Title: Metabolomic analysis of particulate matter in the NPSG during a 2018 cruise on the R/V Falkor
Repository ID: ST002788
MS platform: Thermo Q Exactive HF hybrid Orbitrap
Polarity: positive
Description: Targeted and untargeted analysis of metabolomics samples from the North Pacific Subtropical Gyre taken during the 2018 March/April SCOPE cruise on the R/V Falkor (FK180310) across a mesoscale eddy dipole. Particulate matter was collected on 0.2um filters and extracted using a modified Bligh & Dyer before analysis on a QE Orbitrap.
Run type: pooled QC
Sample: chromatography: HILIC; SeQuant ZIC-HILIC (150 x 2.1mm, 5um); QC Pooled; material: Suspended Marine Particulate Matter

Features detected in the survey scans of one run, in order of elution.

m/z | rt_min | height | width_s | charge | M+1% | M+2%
137.107 | 1.78 | 4.7e4 | 30 | - | - | -
314.196 | 1.79 | 5.6e4 | 8 | - | - | -
320.243 | 1.79 | 5.0e4 | 13 | - | - | -
448.254 | 1.81 | 5.3e4 | 9 | - | - | -
244.191 | 1.83 | 2.1e5 | 9 | - | - | -
327.201 | 1.83 | 7.5e4 | 5 | - | - | -
266.173 | 1.83 | 5.9e4 | 4 | - | - | -
222.149 | 1.83 | 5.9e4 | 8 | - | - | -
289.249 | 1.86 | 9.5e4 | 7 | - | - | -
165.127 | 1.86 | 5.7e4 | 49 | - | - | -
309.168 | 1.86 | 4.8e4 | 9 | - | - | -
339.142 | 1.86 | 4.6e4 | 20 | - | - | -
351.221 | 1.87 | 6.0e4 | 30 | - | - | -
253.180 | 1.87 | 5.8e4 | 43 | - | - | -
306.155 | 1.87 | 5.6e4 | 38 | - | - | -
251.164 | 1.87 | 5.5e4 | 20 | - | - | -
262.201 | 1.87 | 5.2e4 | 7 | - | - | -
157.086 | 1.89 | 1.3e5 | 62 | - | - | -
247.167 | 1.89 | 6.7e4 | 21 | - | - | -
399.200 | 1.89 | 6.6e4 | 22 | - | - | -
112.084 | 1.89 | 6.2e4 | 34 | - | - | -
248.186 | 1.89 | 6.2e4 | 45 | - | - | -
462.306 | 1.89 | 5.2e4 | 6 | - | - | -
291.200 | 1.89 | 5.1e4 | 14 | - | - | -
167.143 | 1.89 | 4.8e4 | 11 | - | - | -
329.196 | 1.89 | 4.7e4 | 11 | - | - | -
256.155 | 1.89 | 4.5e4 | 6 | - | - | -
207.138 | 1.90 | 6.3e4 | 38 | - | - | -
191.107 | 1.90 | 6.1e4 | 7 | - | - | -
284.149 | 1.90 | 5.9e4 | 10 | - | - | -
239.089 | 1.90 | 5.3e4 | 9 | - | - | -
387.200 | 1.90 | 5.2e4 | 13 | - | - | -
207.102 | 1.90 | 5.2e4 | 32 | - | - | -
335.226 | 1.90 | 4.9e4 | 6 | - | - | -
140.082 | 1.92 | 1.3e5 | 52 | - | - | -
166.098 | 1.92 | 1.1e5 | 449 | - | - | -
152.082 | 1.92 | 7.7e4 | 63 | - | - | -
149.082 | 1.92 | 6.3e4 | 9 | - | - | -
335.190 | 1.92 | 4.9e4 | 12 | - | - | -
256.175 | 1.93 | 1.8e5 | 7 | - | - | -
212.165 | 1.93 | 8.4e4 | 9 | - | - | -
230.175 | 1.93 | 7.5e4 | 14 | - | - | -
190.957 | 1.95 | 1.5e5 | 6 | - | - | -
399.912 | 1.95 | 1.3e5 | 6 | - | - | -
376.197 | 1.95 | 5.8e4 | 14 | - | - | -
147.931 | 1.95 | 5.8e4 | 4 | - | - | -
188.958 | 1.97 | 1.4e5 | 8 | - | - | -
231.123 | 1.98 | 5.5e4 | 26 | - | - | -
173.117 | 1.98 | 5.4e4 | 12 | - | - | -
78.956 | 1.98 | 5.0e4 | 4 | - | - | -
101.071 | 2.00 | 2.1e5 | 5 | - | - | -
117.103 | 2.00 | 8.0e4 | 35 | - | - | -
159.117 | 2.00 | 4.9e4 | 19 | - | - | -
152.128 | 2.01 | 8.7e4 | 7 | - | - | -
169.050 | 2.01 | 7.3e4 | 21 | - | - | -
209.154 | 2.01 | 6.7e4 | 47 | - | - | -
246.170 | 2.03 | 2.1e5 | 471 | - | - | -
212.149 | 2.03 | 1.2e5 | 5 | - | - | -
122.547 | 2.03 | 5.8e4 | 13 | - | - | -
139.086 | 2.03 | 5.5e4 | 44 | - | - | -
256.155 | 2.03 | 4.5e4 | 8 | - | - | -
210.160 | 2.05 | 1.9e5 | 6 | - | - | -
198.149 | 2.05 | 1.5e5 | 6 | - | - | -
187.144 | 2.05 | 1.1e5 | 11 | - | - | -
216.160 | 2.05 | 1.1e5 | 6 | - | - | -
301.126 | 2.05 | 1.0e5 | 99 | - | - | -
226.144 | 2.05 | 9.8e4 | 26 | - | - | -
225.123 | 2.05 | 9.2e4 | 9 | - | - | -
261.133 | 2.05 | 8.3e4 | 40 | - | - | -
284.149 | 2.05 | 7.6e4 | 40 | - | - | -
183.113 | 2.05 | 7.5e4 | 25 | - | - | -
227.090 | 2.05 | 7.4e4 | 8 | - | - | -
229.107 | 2.05 | 6.4e4 | 22 | - | - | -
237.111 | 2.05 | 6.1e4 | 18 | - | - | -
239.089 | 2.05 | 5.8e4 | 20 | - | - | -
268.155 | 2.05 | 5.7e4 | 37 | - | - | -
137.060 | 2.05 | 5.6e4 | 24 | - | - | -
281.138 | 2.05 | 5.6e4 | 12 | - | - | -
228.131 | 2.05 | 5.5e4 | 9 | - | - | -
112.087 | 2.06 | 1.6e5 | 13 | - | - | -
210.113 | 2.06 | 1.0e5 | 448 | - | - | -
113.071 | 2.06 | 9.8e4 | 164 | - | - | -
245.139 | 2.06 | 9.5e4 | 21 | - | - | -
227.175 | 2.06 | 6.7e4 | 7 | - | - | -
153.102 | 2.06 | 5.7e4 | 49 | - | - | -
158.118 | 2.06 | 5.6e4 | 35 | - | - | -
236.149 | 2.06 | 4.3e4 | 8 | - | - | -
228.123 | 2.08 | 1.1e5 | 416 | - | - | -
142.123 | 2.08 | 6.2e4 | 11 | - | - | -
202.108 | 2.08 | 5.8e4 | 24 | - | - | -
292.139 | 2.08 | 5.1e4 | 24 | - | - | -
259.118 | 2.08 | 5.0e4 | 12 | - | - | -
212.128 | 2.09 | 1.8e5 | 59 | - | - | -
185.081 | 2.09 | 1.7e5 | 10 | - | - | -
230.139 | 2.09 | 1.4e5 | 475 | - | - | -
171.065 | 2.09 | 1.3e5 | 23 | - | - | -
169.134 | 2.09 | 1.3e5 | 91 | - | - | -
247.167 | 2.09 | 1.2e5 | 7 | - | - | -
226.108 | 2.09 | 8.4e4 | 20 | - | - | -
246.134 | 2.09 | 7.6e4 | 32 | - | - | -
